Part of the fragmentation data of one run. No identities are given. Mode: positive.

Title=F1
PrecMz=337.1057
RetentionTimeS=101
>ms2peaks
337.1076 / 100, 302.9196 / 11, 335.2167 / 10
123.0805 / 10, 140.0718 / 10, 226.1476 / 9
271.1389 / 9, 297.9483 / 9, 84.0808 / 8
214.0190 / 8, 322.2157 / 8, 225.0169 / 8
240.9545 / 8, 265.1230 / 8, 216.9695 / 8
245.0485 / 8, 304.1953 / 8, 117.0728 / 7
221.0498 / 7, 180.1031 / 7, 263.9915 / 7
289.1682 / 7, 109.0201 / 7, 246.1589 / 7
262.8966 / 7, 238.0405 / 6, 253.0252 / 6
335.1445 / 6
//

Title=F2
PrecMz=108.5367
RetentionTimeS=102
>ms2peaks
98.5122 / 100, 87.0072 / 28, 96.0086 / 17
99.7601 / 11, 99.6562 / 10, 100.2448 / 9
97.5127 / 8, 99.3985 / 7
//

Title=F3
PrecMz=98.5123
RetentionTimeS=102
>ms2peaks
86.9936 / 100, 87.0090 / 98, 88.0172 / 77
95.0103 / 68, 80.0352 / 53
//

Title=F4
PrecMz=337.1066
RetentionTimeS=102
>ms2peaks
337.1040 / 100, 216.0103 / 15, 114.0642 / 14
331.2107 / 14, 202.8866 / 13, 335.1253 / 13
133.0826 / 13, 248.9034 / 13, 284.0608 / 12
172.1176 / 11, 88.0419 / 11, 252.0364 / 11
296.9044 / 11, 318.0663 / 10, 332.9305 / 10
218.0477 / 9, 255.9919 / 9, 297.0802 / 9
223.8747 / 9, 163.0304 / 8, 274.1253 / 8
264.9080 / 8, 288.0345 / 8, 331.1364 / 8
199.1061 / 7, 251.8471 / 7, 312.8525 / 7
335.0588 / 7
//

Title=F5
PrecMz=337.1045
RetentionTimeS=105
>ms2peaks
337.1056 / 100, 202.0868 / 22, 335.1383 / 22
289.0413 / 15, 131.0057 / 14, 172.0739 / 14
149.0100 / 13, 175.0314 / 13, 285.2678 / 13
173.0485 / 12, 189.0733 / 11, 251.0537 / 11
261.1599 / 11, 324.9334 / 11, 335.2135 / 11
183.9793 / 10, 225.0754 / 10, 319.2930 / 10
334.2092 / 10, 226.8942 / 9, 335.0872 / 9
318.3069 / 8, 217.1396 / 7, 215.8523 / 6
189.2056 / 6
//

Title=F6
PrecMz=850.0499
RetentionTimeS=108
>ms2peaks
808.0092 / 100, 850.0540 / 28, 675.9776 / 22
809.0004 / 21, 563.9592 / 13, 693.9957 / 8
810.0126 / 8, 528.9420 / 8, 418.9085 / 7
200.0428 / 7, 339.9602 / 7, 808.1074 / 7
229.0968 / 6, 494.4199 / 6, 807.1430 / 6
786.7353 / 6, 130.1036 / 6, 247.9365 / 6
319.9323 / 6, 515.2922 / 6, 572.0895 / 6
399.1789 / 6, 691.2645 / 6, 381.1912 / 5
623.8447 / 5, 713.9216 / 5, 720.0667 / 5
205.0145 / 5
//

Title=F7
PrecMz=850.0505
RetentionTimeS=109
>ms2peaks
808.0023 / 100, 850.0482 / 36, 809.0001 / 22
805.7397 / 19, 675.9873 / 11, 342.0527 / 11
600.3071 / 10, 319.9314 / 9, 696.0066 / 9
390.2039 / 9, 139.1145 / 8, 602.1733 / 8
480.9718 / 8, 174.0013 / 7, 552.6389 / 7
325.9138 / 7, 649.0294 / 7, 543.9523 / 7
412.0446 / 6, 430.0060 / 6, 526.4670 / 6
564.8828 / 6, 603.9288 / 6, 743.8373 / 6
779.4343 / 6, 847.3615 / 6, 833.3735 / 5
465.2229 / 5
//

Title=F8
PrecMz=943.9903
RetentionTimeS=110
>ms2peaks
943.9932 / 100, 777.8116 / 16, 666.4938 / 12
661.8716 / 11, 774.1402 / 11, 381.9764 / 11
766.8037 / 10, 468.1362 / 10, 483.2798 / 10
426.6868 / 9, 203.0605 / 9, 819.0571 / 9
823.0036 / 9, 661.3636 / 8, 809.2701 / 8
922.0106 / 8, 465.5298 / 8, 481.8237 / 8
527.0430 / 8, 559.2400 / 8, 571.3972 / 8
622.7966 / 8, 492.2335 / 7, 626.9007 / 7
677.2897 / 7, 862.2939 / 7, 913.7910 / 7
434.9585 / 7
//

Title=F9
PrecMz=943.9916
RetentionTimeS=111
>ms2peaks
943.9897 / 100, 819.7722 / 12, 766.6640 / 11
248.9156 / 11, 423.9587 / 11, 782.1715 / 10
310.9651 / 10, 768.7295 / 10, 312.0849 / 10
712.4727 / 10, 801.3904 / 10, 933.7606 / 10
558.2712 / 9, 879.0183 / 9, 387.9525 / 8
471.3521 / 8, 632.8789 / 8, 893.8140 / 8
615.8729 / 8, 626.5233 / 8, 929.8334 / 8
939.1084 / 8, 434.9058 / 7, 606.9920 / 7
671.3350 / 7, 781.1968 / 7, 753.2598 / 7
815.4412 / 7
//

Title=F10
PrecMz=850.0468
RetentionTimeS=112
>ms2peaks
807.9960 / 100, 850.0445 / 23, 809.0108 / 20
451.9597 / 10, 675.9879 / 9, 693.9996 / 9
431.9510 / 8, 564.9578 / 8, 655.4728 / 8
511.9038 / 8, 635.9867 / 8, 272.0755 / 8
453.3835 / 8, 543.9616 / 7, 583.9672 / 7
565.4019 / 7, 660.1341 / 7, 810.0092 / 7
553.3755 / 6, 656.2527 / 6, 665.9821 / 6
291.0391 / 6, 719.4510 / 6, 847.4216 / 6
131.0550 / 5, 655.9751 / 5, 773.8724 / 5
819.9386 / 5
//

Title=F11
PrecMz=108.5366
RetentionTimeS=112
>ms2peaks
87.0065 / 100, 95.0118 / 48, 96.0016 / 41
105.0097 / 26
//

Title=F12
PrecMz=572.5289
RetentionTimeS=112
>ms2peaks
526.5092 / 100, 570.5510 / 19, 167.0245 / 18
537.0317 / 18, 543.5054 / 18, 527.0106 / 16
496.8227 / 15, 104.9011 / 15, 131.0095 / 15
283.8911 / 15, 328.3869 / 14, 498.2127 / 14
365.9666 / 14, 177.0557 / 13, 240.9769 / 13
286.8714 / 13, 423.2252 / 13, 570.6300 / 13
149.0135 / 13, 291.0414 / 13, 357.3664 / 13
373.9265 / 13, 378.1951 / 13, 126.0588 / 12
314.0251 / 12, 389.2219 / 11, 428.9950 / 11
168.9899 / 11
//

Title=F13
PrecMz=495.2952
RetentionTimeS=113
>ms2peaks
495.2930 / 100, 342.7545 / 13, 155.1177 / 13
129.1062 / 11, 421.2171 / 10, 445.3817 / 9
225.0908 / 8, 382.1989 / 8, 409.9229 / 8
382.9485 / 8, 159.0800 / 8, 370.9741 / 8
385.0234 / 7, 464.1104 / 7, 121.0913 / 7
179.0858 / 7, 434.8534 / 7, 314.0053 / 7
314.6825 / 6, 282.1451 / 6, 331.9532 / 6
453.2847 / 6, 478.2461 / 6, 106.0495 / 6
116.9633 / 6, 223.0187 / 6, 371.2070 / 6
448.2621 / 6
//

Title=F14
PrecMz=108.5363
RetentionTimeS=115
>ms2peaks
87.0050 / 100, 96.0092 / 57, 97.9342 / 34
100.0875 / 18, 99.0123 / 15
//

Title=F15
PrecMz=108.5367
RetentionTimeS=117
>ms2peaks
96.0099 / 100, 87.0028 / 56, 105.0154 / 32
85.9997 / 16, 92.1216 / 15
//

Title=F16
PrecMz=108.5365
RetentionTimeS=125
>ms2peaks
96.0098 / 100, 87.0058 / 55, 94.0236 / 35
99.9486 / 18, 96.1220 / 15
//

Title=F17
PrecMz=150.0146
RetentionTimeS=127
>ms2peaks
150.0142 / 100, 146.9970 / 28, 128.9921 / 18
139.9854 / 10, 128.0216 / 9
//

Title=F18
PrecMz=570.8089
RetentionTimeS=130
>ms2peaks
526.5081 / 100, 570.8091 / 93, 129.1042 / 60
185.0984 / 37, 173.0954 / 24, 568.5558 / 22
149.0121 / 19, 227.0691 / 18, 569.2926 / 18
568.2990 / 17, 197.1416 / 16, 226.1211 / 16
559.3311 / 16, 342.1588 / 14, 471.1578 / 14
451.4893 / 13, 344.9372 / 13, 566.2996 / 13
198.1272 / 13, 147.1169 / 12, 343.1853 / 12
461.4922 / 12, 526.9987 / 12, 543.8936 / 12
566.6103 / 12, 567.0519 / 12, 122.0981 / 11
213.1283 / 11
//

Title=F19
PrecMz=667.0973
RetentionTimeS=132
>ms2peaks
667.0893 / 100, 316.1113 / 47, 387.1475 / 33
227.0620 / 32, 129.1015 / 30, 286.1039 / 27
130.0515 / 24, 634.8254 / 21, 288.1182 / 21
88.0385 / 20, 187.0713 / 19, 635.3331 / 19
245.0797 / 19, 136.0772 / 18, 143.1176 / 17
635.0801 / 17, 663.0757 / 16, 576.2936 / 16
662.6119 / 16, 217.0869 / 16, 241.0909 / 14
258.1117 / 14, 663.6304 / 14, 525.8962 / 13
189.0855 / 13, 203.0215 / 13, 430.3080 / 12
662.8596 / 12
//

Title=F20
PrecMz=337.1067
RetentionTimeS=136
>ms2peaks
337.1037 / 100, 104.0534 / 17, 120.0799 / 16
247.9703 / 14, 86.0929 / 12, 208.0574 / 11
312.1290 / 11, 148.0612 / 10, 185.0043 / 10
308.9551 / 9, 90.0565 / 9, 159.0274 / 9
221.1057 / 9, 307.1254 / 9, 143.0834 / 8
181.1006 / 8, 331.2114 / 8, 263.0023 / 7
284.8779 / 7, 116.0732 / 6, 179.1441 / 6
312.9896 / 6, 237.0431 / 5, 252.1961 / 5
217.2012 / 5, 334.9458 / 5, 313.1928 / 4
//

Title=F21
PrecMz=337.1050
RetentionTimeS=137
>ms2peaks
337.1089 / 100, 187.1887 / 12, 170.8246 / 12
191.0708 / 12, 169.0200 / 11, 186.0860 / 10
251.1539 / 10, 84.0801 / 10, 255.9880 / 10
284.0168 / 8, 331.2166 / 8, 216.9843 / 7
332.1629 / 7, 317.1486 / 7, 206.8983 / 7
302.9352 / 7, 200.0555 / 6, 206.1195 / 6
187.1440 / 6, 262.0521 / 6
//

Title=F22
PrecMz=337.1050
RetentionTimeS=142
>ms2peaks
337.1082 / 100, 263.0061 / 16, 279.7402 / 12
285.0389 / 11, 249.0534 / 10, 305.0049 / 9
329.1050 / 9, 129.1061 / 8, 248.9526 / 8
314.2038 / 8, 205.9877 / 8, 291.0430 / 8
332.2154 / 8, 261.1070 / 7, 293.0911 / 7
151.0095 / 7, 181.9540 / 7, 260.9815 / 7
289.0596 / 7, 291.1527 / 7, 202.0154 / 6
250.0909 / 6, 256.9101 / 6, 169.0174 / 6
247.0002 / 6, 309.1413 / 6, 224.9965 / 5
321.2586 / 5
//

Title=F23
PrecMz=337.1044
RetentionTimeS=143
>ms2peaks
213.0992 / 100, 315.1293 / 100, 153.1369 / 92
324.9124 / 82, 283.1713 / 79, 254.9557 / 76
321.0614 / 76, 328.9095 / 76, 86.0923 / 74
288.0832 / 68, 205.1587 / 66, 128.0631 / 63
245.9373 / 60, 310.8827 / 60, 232.8388 / 58
87.0557 / 55, 309.0518 / 55, 184.0645 / 53
236.9324 / 53, 236.1396 / 50, 234.9347 / 47
189.0480 / 42, 279.9203 / 42, 333.9612 / 42
273.2069 / 37, 100.9703 / 29
//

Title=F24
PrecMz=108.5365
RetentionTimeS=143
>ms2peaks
96.0082 / 100, 77.0026 / 37, 89.9501 / 32
//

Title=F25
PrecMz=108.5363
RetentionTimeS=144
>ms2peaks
87.0050 / 100, 96.0100 / 63, 88.0415 / 27
//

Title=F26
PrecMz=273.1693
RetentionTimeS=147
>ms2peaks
273.1689 / 100, 182.0088 / 15, 223.0670 / 15
113.0587 / 13, 206.9532 / 12, 174.8780 / 9
216.1549 / 9, 132.0782 / 9, 222.9391 / 7
211.9772 / 6
//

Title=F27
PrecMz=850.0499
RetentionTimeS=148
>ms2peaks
807.9995 / 100, 808.9962 / 10, 583.9891 / 8
471.9481 / 8, 809.0471 / 8, 451.9629 / 7
824.2278 / 7, 675.9653 / 7, 613.0030 / 6
629.8472 / 6, 790.3208 / 6, 832.4323 / 6
847.3726 / 6, 243.1700 / 6, 478.1613 / 5
763.7510 / 5, 802.6884 / 5, 259.0910 / 5
741.3737 / 5, 171.1102 / 5, 451.9135 / 5
636.4990 / 5, 703.3623 / 5, 714.3531 / 5
129.0995 / 5, 159.0963 / 5, 508.1537 / 5
655.9760 / 5
//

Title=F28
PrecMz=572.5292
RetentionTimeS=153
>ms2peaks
526.5031 / 100, 321.9335 / 22, 547.0226 / 22
569.2963 / 18, 316.1392 / 16, 149.0107 / 16
277.0688 / 16, 102.0569 / 15, 493.4197 / 15
570.9126 / 15, 570.2375 / 15, 564.5129 / 14
189.0402 / 14, 225.1241 / 14, 349.0581 / 13
422.6747 / 13, 527.0107 / 13, 86.0994 / 13
159.0764 / 13, 504.7347 / 12, 529.0082 / 12
98.9760 / 12, 430.9671 / 12, 271.0860 / 11
396.7264 / 11, 478.8727 / 11, 127.0199 / 11
184.1105 / 11
//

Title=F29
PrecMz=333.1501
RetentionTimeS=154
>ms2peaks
149.0577 / 100, 212.1088 / 54, 154.1208 / 40
230.1225 / 40, 231.0590 / 34, 240.1136 / 31
213.1146 / 30, 331.1989 / 30, 286.0237 / 25
241.0872 / 25, 255.9573 / 24, 167.0285 / 22
184.9968 / 22, 133.0837 / 21, 200.0360 / 21
179.0184 / 20, 264.8730 / 20, 150.0585 / 19
195.0742 / 19, 226.9862 / 18, 169.0624 / 17
172.1317 / 16, 234.0968 / 16, 287.9428 / 16
231.1166 / 16, 235.0407 / 15, 308.9359 / 15
130.0629 / 13
//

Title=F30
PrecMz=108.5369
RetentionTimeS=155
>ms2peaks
87.0039 / 100, 96.0103 / 58, 98.0146 / 38
95.0112 / 36, 104.0400 / 28, 97.9372 / 21
//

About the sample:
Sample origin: Mus musculus
Acquired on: maXis
Run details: treatment: Streptococcus with saline; material: small intestine
Dataset: CalTech murine model autism study
